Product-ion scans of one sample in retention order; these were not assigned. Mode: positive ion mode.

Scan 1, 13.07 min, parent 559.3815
idx	Peak m/z	Abund
1	359.2044	51
2	277.2153	999
3	259.2045	70
4	233.1892	802
5	209.1164	135
6	191.1059	59
7	177.1117	170
8	167.1064	42
9	165.0905	476
10	163.1114	45
11	149.0954	84
12	147.0801	250
13	133.0854	970
14	131.0696	40
15	121.0643	517

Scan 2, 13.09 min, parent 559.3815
idx	Peak m/z	Abund
1	550.5462	63
2	542.3337	57
3	541.4119	99
4	516.3604	250
5	515.4053	200
6	514.3879	65
7	471.2823	259
8	453.1228	51
9	447.2258	999
10	403.2791	61
11	365.2317	83
12	359.1641	85
13	323.2665	76
14	321.1721	234
15	309.1138	56
16	303.1964	47
17	279.1358	41
18	277.1573	552
19	265.0840	77
20	255.0935	113
21	235.0837	93
22	233.1678	41
23	221.0686	68
24	177.0556	146
25	175.1413	42
26	165.0830	42
27	133.0356	130

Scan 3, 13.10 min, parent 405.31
idx	Peak m/z	Abund
1	387.3073	55
2	375.2824	812
3	303.1895	999
4	170.1318	258
5	169.1704	79

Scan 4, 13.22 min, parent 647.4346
idx	Peak m/z	Abund
1	638.7833	343
2	630.4908	283
3	629.5228	636
4	617.2892	92
5	613.4772	103
6	603.4224	700
7	585.1329	119
8	563.4258	394
9	559.4447	485
10	547.5770	543
11	546.7638	89
12	545.4797	96
13	535.2776	999
14	517.3190	92
15	515.3314	157
16	491.2982	99
17	471.4215	152
18	403.3970	93
19	397.3822	80
20	353.2744	215
21	343.2217	103
22	323.2688	99
23	321.2144	484
24	309.1821	149
25	303.2469	185
26	299.1557	149
27	279.1915	259
28	277.2360	693
29	265.1425	191
30	255.1957	122
31	235.1157	137
32	233.2494	82
33	221.1340	150
34	177.1869	156
35	175.1533	102
36	133.0535	99

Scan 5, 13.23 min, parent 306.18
idx	Peak m/z	Abund
1	306.1807	999
2	223.1074	23
3	222.1234	41
4	213.2404	45
5	212.2373	21
6	92.0572	10
7	91.0536	18

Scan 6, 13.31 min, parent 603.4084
idx	Peak m/z	Abund
1	277.2155	536
2	233.1894	999
3	177.1268	69
4	177.1117	63
5	165.0907	284
6	163.1115	60
7	149.0957	128
8	147.0801	351
9	135.0800	54
10	133.0856	584
11	121.0644	614
12	119.0851	46
13	119.0488	45
14	93.0692	48

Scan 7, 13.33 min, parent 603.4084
idx	Peak m/z	Abund
1	585.3176	115
2	559.3604	362
3	558.3376	77
4	515.3377	439
5	503.1044	60
6	497.2462	73
7	491.2707	999
8	471.3154	73
9	447.3524	64
10	409.3624	55
11	403.3090	87
12	367.2411	63
13	365.1917	54
14	359.1965	43
15	353.1966	78
16	323.1297	47
17	321.2121	604
18	309.1441	116
19	303.1876	111
20	299.1523	146
21	297.1380	43
22	279.1254	116
23	277.1681	541
24	265.1274	156
25	259.1989	50
26	255.1053	90
27	235.0885	94
28	233.1583	83
29	221.1871	116
30	219.0728	48
31	211.0988	54
32	209.0939	43
33	191.0667	49
34	177.0905	216
35	175.0709	71
36	133.0484	179

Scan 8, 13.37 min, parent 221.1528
idx	Peak m/z	Abund
1	203.1787	999
2	165.0709	373
3	161.1612	105
4	155.1944	63
5	149.1540	52
6	147.1830	75
7	133.1715	171
8	123.1444	110
9	99.0855	154
10	81.0884	184

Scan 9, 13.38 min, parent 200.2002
idx	Peak m/z	Abund
1	183.1614	999
2	176.9970	60
3	171.9891	105
4	164.1841	56
5	159.1071	303
6	158.1992	75
7	146.9285	77
8	140.0972	310
9	116.1327	160
10	81.1079	111
11	57.0234	96

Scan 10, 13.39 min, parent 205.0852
idx	Peak m/z	Abund
1	187.2283	207
2	177.1748	134
3	163.1536	218
4	149.0462	999
5	135.0537	622
6	123.1609	51
7	121.1604	99

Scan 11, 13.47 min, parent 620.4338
idx	Peak m/z	Abund
1	603.4088	63
2	491.2837	68
3	321.2414	97
4	277.2154	925
5	259.2046	71
6	233.1893	478
7	221.1377	48
8	209.1165	124
9	191.1062	66
10	177.1116	290
11	165.0905	299
12	149.0957	59
13	147.0800	131
14	133.0855	999
15	131.0699	70
16	121.0643	203

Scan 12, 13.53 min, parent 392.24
idx	Peak m/z	Abund
1	374.2423	397
2	308.1954	999
3	307.1835	354
4	306.1802	130
5	290.1818	132
6	289.1766	42
7	262.1769	47
8	207.1123	71

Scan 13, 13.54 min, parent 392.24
idx	Peak m/z	Abund
1	375.1492	52
2	374.2811	999
3	309.1761	77
4	308.2179	561
5	307.2263	201
6	306.2733	66
7	290.2083	132
8	289.2007	51

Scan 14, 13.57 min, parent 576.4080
idx	Peak m/z	Abund
1	559.3828	85
2	447.2571	139
3	321.2416	111
4	277.2154	962
5	259.2046	69
6	233.1892	477
7	221.1378	57
8	209.1166	184
9	191.1060	65
10	177.1116	301
11	165.0905	400
12	149.0955	41
13	147.0800	131
14	133.0855	999
15	131.0699	59
16	121.0643	255

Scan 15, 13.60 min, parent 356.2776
idx	Peak m/z	Abund
1	339.2359	784
2	338.4011	219
3	320.3416	62
4	227.0978	999

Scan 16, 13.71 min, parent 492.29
idx	Peak m/z	Abund
1	484.0399	208
2	475.3364	999
3	474.3486	620
4	457.4119	53
5	447.2479	345
6	446.4492	45
7	436.4325	71
8	434.4138	52
9	433.3958	89
10	432.4393	60
11	405.2188	581
12	392.8607	67
13	391.4033	67
14	390.3863	62
15	380.2816	412
16	379.2978	640
17	363.3228	89
18	362.2837	42
19	341.1635	81
20	319.2436	41
21	209.1079	58
22	138.0393	56

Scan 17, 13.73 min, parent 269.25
idx	Peak m/z	Abund
1	251.2289	749
2	241.2484	43
3	233.2055	999
4	227.1855	63
5	225.2123	59
6	213.0999	402
7	212.1327	125
8	211.1869	52
9	209.1765	45
10	193.2067	95
11	191.1523	94
12	185.1854	48
13	181.1779	41
14	177.1642	84
15	165.1548	52
16	163.1870	126
17	157.0479	57
18	155.1607	41
19	151.1275	81
20	149.1932	90
21	141.1025	45
22	137.0874	169
23	127.0882	344
24	123.1194	313
25	111.1394	41
26	109.1197	285
27	99.0724	65
28	95.0881	61

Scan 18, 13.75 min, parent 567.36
idx	Peak m/z	Abund
1	559.3945	45
2	550.4307	185
3	549.4902	75
4	537.8269	97
5	511.3780	66
6	509.4670	53
7	486.4015	150
8	485.3208	999
9	385.2675	47
10	301.1229	90

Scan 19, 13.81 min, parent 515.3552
idx	Peak m/z	Abund
1	471.3412	62
2	427.2572	78
3	403.2009	999
4	321.1844	315
5	315.1649	59
6	279.1212	49
7	277.2152	171
8	209.0872	49
9	177.0972	77
10	133.0258	84

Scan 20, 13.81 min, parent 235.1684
idx	Peak m/z	Abund
1	235.1687	999
2	217.1583	76
3	207.1740	25
4	193.1221	29
5	189.1633	15
6	189.1270	12
7	179.1063	84
8	177.1271	11
9	175.1113	30
10	165.0907	217
11	163.1116	11
12	161.0958	52
13	151.1476	12
14	151.0750	154
15	149.0958	20
16	147.0802	40
17	137.1323	10
18	137.0958	9
19	137.0594	40
20	135.0803	33
21	133.0645	14
22	123.1166	12
23	123.0802	9
24	123.0438	27
25	113.0593	10
26	109.1008	13
27	97.1007	22
28	95.0850	27

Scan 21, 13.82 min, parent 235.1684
idx	Peak m/z	Abund
1	217.1671	999
2	207.2140	163
3	193.1662	175
4	191.2245	63
5	179.1261	462
6	177.2193	94
7	175.1393	90
8	173.1335	41
9	167.1142	62
10	165.1124	604
11	151.0744	510
12	149.1665	63
13	147.1352	53
14	137.1050	196
15	123.1175	122
16	113.0549	75
17	111.1286	106
18	109.0925	97
19	97.1079	278
20	95.1275	62
21	83.0886	139
22	69.0796	77

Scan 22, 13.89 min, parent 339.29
idx	Peak m/z	Abund
1	321.2829	999
2	303.2582	111
3	293.2448	92
4	283.1602	223
5	275.2471	53
6	217.0959	207
7	151.1085	71

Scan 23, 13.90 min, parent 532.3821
idx	Peak m/z	Abund
1	515.3568	124
2	403.2316	347
3	359.2057	56
4	321.2415	110
5	315.1794	69
6	277.2155	873
7	259.2049	56
8	233.1893	438
9	221.1377	47
10	209.1166	255
11	191.1062	64
12	177.1116	278
13	165.0906	500
14	147.0801	125
15	133.0855	999
16	121.0643	331

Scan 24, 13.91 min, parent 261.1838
idx	Peak m/z	Abund
1	261.1840	999
2	243.2100	8
3	243.1736	63
4	243.1382	6
5	233.1507	26
6	217.1581	15
7	215.1426	15
8	205.1217	21
9	203.1424	9
10	201.1267	30
11	191.1061	114
12	189.1270	8
13	187.1115	29
14	177.1261	10
15	177.0904	133
16	175.1114	12
17	173.0957	14
18	163.1113	16
19	163.0746	10
20	159.0799	9
21	149.0957	15
22	149.0593	57
23	139.1114	18
24	135.0800	30
25	121.1007	12
26	95.0849	7

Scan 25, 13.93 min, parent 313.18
idx	Peak m/z	Abund
1	313.1793	74
2	285.2974	51
3	284.2942	118
4	191.1062	999
5	163.1114	161
6	149.0594	67
7	135.0801	47

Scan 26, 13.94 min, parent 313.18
idx	Peak m/z	Abund
1	295.1949	107
2	285.2987	51
3	284.2783	79
4	191.0929	999

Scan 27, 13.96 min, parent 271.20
idx	Peak m/z	Abund
1	253.2394	871
2	243.2419	199
3	229.2013	117
4	227.1403	191
5	225.1998	52
6	215.1516	394
7	213.1596	64
8	211.1262	85
9	209.1010	511
10	201.2492	76
11	197.1230	70
12	191.1148	41
13	187.1331	76
14	183.1116	211
15	177.1048	335
16	175.1761	47
17	165.0794	999
18	163.0930	78
19	161.1624	120
20	149.1063	47
21	147.1083	167
22	145.1839	41
23	133.0480	300
24	123.1566	42
25	121.1047	168
26	89.1072	336

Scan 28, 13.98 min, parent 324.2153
idx	Peak m/z	Abund
1	307.3020	455
2	306.3137	281
3	289.2768	46
4	279.1505	999

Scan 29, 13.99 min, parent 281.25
idx	Peak m/z	Abund
1	263.2070	999
2	245.2395	289
3	239.1579	51
4	235.2213	120
5	225.1462	66
6	221.1216	147
7	207.0993	616
8	206.0561	248
9	205.1038	183
10	197.1992	45
11	179.1430	42
12	169.1593	56
13	151.1661	120
14	149.9940	73
15	149.0717	82
16	137.0862	66
17	109.0960	43

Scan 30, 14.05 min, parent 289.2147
idx	Peak m/z	Abund
1	289.2152	999
2	271.2050	513
3	253.1945	139
4	243.2101	94
5	243.1739	33
6	233.1531	151
7	229.1944	86
8	217.1584	53
9	215.1791	48
10	215.1425	91
11	205.1210	80
12	201.1268	35
13	197.1322	38
14	187.1113	62
15	169.1007	70
16	167.1427	577
17	165.1271	36
18	163.1114	64
19	161.1321	34
20	161.0958	77
21	159.1163	43
22	151.0750	83
23	149.1323	54
24	149.0956	108
25	149.0594	80
26	147.0802	65
27	145.1009	72
28	137.0958	56
29	135.1164	37
30	135.0801	337
31	123.1164	56
32	121.1009	63
33	119.0852	40
34	109.1008	85
35	107.0850	56
36	95.0850	44

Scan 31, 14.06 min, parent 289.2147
idx	Peak m/z	Abund
1	271.1860	999
2	253.1921	139
3	243.2127	60
4	233.1785	152
5	229.1994	69
6	215.1537	42
7	167.1456	230

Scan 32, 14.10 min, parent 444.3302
idx	Peak m/z	Abund
1	427.3044	100
2	315.1794	999
3	277.2157	313
4	271.1532	64
5	233.1894	179
6	227.1274	82
7	209.1168	258
8	177.1117	124
9	165.0907	519
10	147.0802	71
11	133.0857	557
12	121.0644	358

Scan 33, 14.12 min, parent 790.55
idx	Peak m/z	Abund
1	605.5488	114
2	227.2001	999
3	133.0856	124

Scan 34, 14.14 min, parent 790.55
idx	Peak m/z	Abund
1	773.5193	999
2	605.5692	490
3	227.1874	322

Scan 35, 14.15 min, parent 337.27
idx	Peak m/z	Abund
1	320.2959	143
2	319.2825	999
3	302.3670	49
4	301.2766	258
5	283.2931	63
6	281.2722	132
7	279.2571	41
8	277.2242	65
9	263.2539	42
10	209.1163	64
11	191.1602	114
12	177.1607	62
13	151.1179	58
14	109.1201	50

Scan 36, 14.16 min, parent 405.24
idx	Peak m/z	Abund
1	375.2504	575
2	321.1913	82
3	303.1806	999
4	291.1935	110
5	170.1410	667
6	169.1332	130

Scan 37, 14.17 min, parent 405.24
idx	Peak m/z	Abund
1	387.2980	77
2	375.2533	837
3	303.1556	999
4	170.1347	267
5	169.1763	64

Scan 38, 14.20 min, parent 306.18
idx	Peak m/z	Abund
1	289.2031	228
2	288.3033	503
3	287.2443	77
4	278.1729	122
5	250.2478	98
6	246.2229	55
7	233.1023	43
8	223.0935	999
9	222.0894	784
10	194.2247	58
11	184.1837	482
12	183.1180	527
13	180.0932	82
14	166.1848	168
15	165.1638	116
16	149.0883	46
17	127.1173	57

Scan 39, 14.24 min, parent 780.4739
idx	Peak m/z	Abund
1	771.7158	139
2	763.5627	999
3	762.4734	138
4	751.1304	80
5	750.3993	79
6	745.6340	170
7	722.3922	43
8	720.5739	45
9	717.5052	56
10	687.6335	186
11	682.7716	57
12	680.5752	46
13	629.5527	50
14	595.7237	65
15	575.3307	46
16	405.3047	85
17	390.2610	125
18	309.1289	50

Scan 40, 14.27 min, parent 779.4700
idx	Peak m/z	Abund
1	770.6515	884
2	763.7900	145
3	762.4385	999
4	761.3849	875
5	752.0244	98
6	749.5156	242
7	747.5993	152
8	744.5618	247
9	743.8386	114
10	735.5799	106
11	733.8364	140
12	730.4949	155
13	721.3837	263
14	719.5286	163
15	716.3431	123
16	689.3985	173
17	681.6101	131
18	680.0965	615
19	679.3463	905
20	677.3892	145
21	665.4109	96
22	659.5890	195
23	649.5035	179
24	637.5623	112
25	614.8757	105
26	594.5202	230
27	589.3280	108
28	588.5142	102
29	549.4447	125
30	480.5242	133
31	477.4001	113
32	463.6607	205
33	397.4371	119
34	388.3706	192
35	335.3698	142
36	157.0894	175

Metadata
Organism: Homo sapiens
Acquired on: LTQ Orbitrap Velos
Material: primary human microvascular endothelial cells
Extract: MPLEx chloroform phase (lipids)
Time: 12 h
Method: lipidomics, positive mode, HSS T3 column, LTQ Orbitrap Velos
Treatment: mock infection
Project: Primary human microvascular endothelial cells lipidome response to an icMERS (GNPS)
